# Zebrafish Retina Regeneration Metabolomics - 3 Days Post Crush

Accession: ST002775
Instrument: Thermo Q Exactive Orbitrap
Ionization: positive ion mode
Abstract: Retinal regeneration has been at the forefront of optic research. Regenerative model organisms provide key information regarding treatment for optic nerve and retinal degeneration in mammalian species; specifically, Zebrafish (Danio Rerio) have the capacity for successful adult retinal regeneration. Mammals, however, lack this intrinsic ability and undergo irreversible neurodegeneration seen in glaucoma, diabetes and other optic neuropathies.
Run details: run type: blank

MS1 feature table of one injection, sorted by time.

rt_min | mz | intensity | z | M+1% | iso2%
5.75 | 264.928 | 2.2e4 | - | - | -
5.75 | 244.923 | 2.2e4 | - | - | -
5.75 | 130.123 | 2.1e4 | - | - | -
5.77 | 96.081 | 4.4e4 | - | - | -
5.77 | 130.056 | 4.3e4 | - | - | -
5.77 | 174.938 | 4.2e4 | - | - | -
5.77 | 141.066 | 4.2e4 | - | - | -
5.77 | 514.875 | 4.0e4 | - | - | -
5.77 | 174.014 | 2.9e4 | - | - | -
5.77 | 174.112 | 2.5e4 | - | - | -
5.79 | 692.834 | 4.8e4 | - | - | -
5.79 | 228.120 | 3.0e4 | - | - | -
5.79 | 582.862 | 2.3e4 | - | - | -
5.80 | 283.224 | 5.4e4 | - | - | -
5.80 | 240.131 | 4.0e4 | - | - | -
5.80 | 172.058 | 3.9e4 | - | - | -
5.80 | 760.822 | 3.7e4 | - | - | -
5.80 | 160.097 | 3.5e4 | - | - | -
5.80 | 974.812 | 3.1e4 | - | - | -
5.80 | 91.980 | 2.9e4 | - | - | -
5.80 | 143.070 | 2.9e4 | - | - | -
5.80 | 186.149 | 2.3e4 | - | - | -
5.80 | 558.856 | 2.2e4 | - | - | -
5.82 | 160.133 | 5.2e4 | - | - | -
5.82 | 744.851 | 4.6e4 | - | - | -
5.82 | 140.126 | 4.5e4 | - | - | -
5.82 | 136.073 | 4.2e4 | - | - | -
5.82 | 240.092 | 4.2e4 | - | - | -
5.82 | 125.032 | 4.0e4 | - | - | -
5.82 | 212.100 | 3.7e4 | - | - | -
5.82 | 215.125 | 2.6e4 | - | - | -
5.82 | 624.236 | 2.6e4 | - | - | -
5.82 | 730.791 | 2.6e4 | - | - | -
5.82 | 132.077 | 2.5e4 | - | - | -
5.84 | 422.882 | 5.4e4 | - | - | -
5.84 | 512.868 | 5.1e4 | - | - | -
5.84 | 354.894 | 5.0e4 | - | - | -
5.84 | 580.855 | 4.3e4 | - | - | -
5.84 | 158.165 | 4.1e4 | - | - | -
5.84 | 297.239 | 4.1e4 | - | - | -
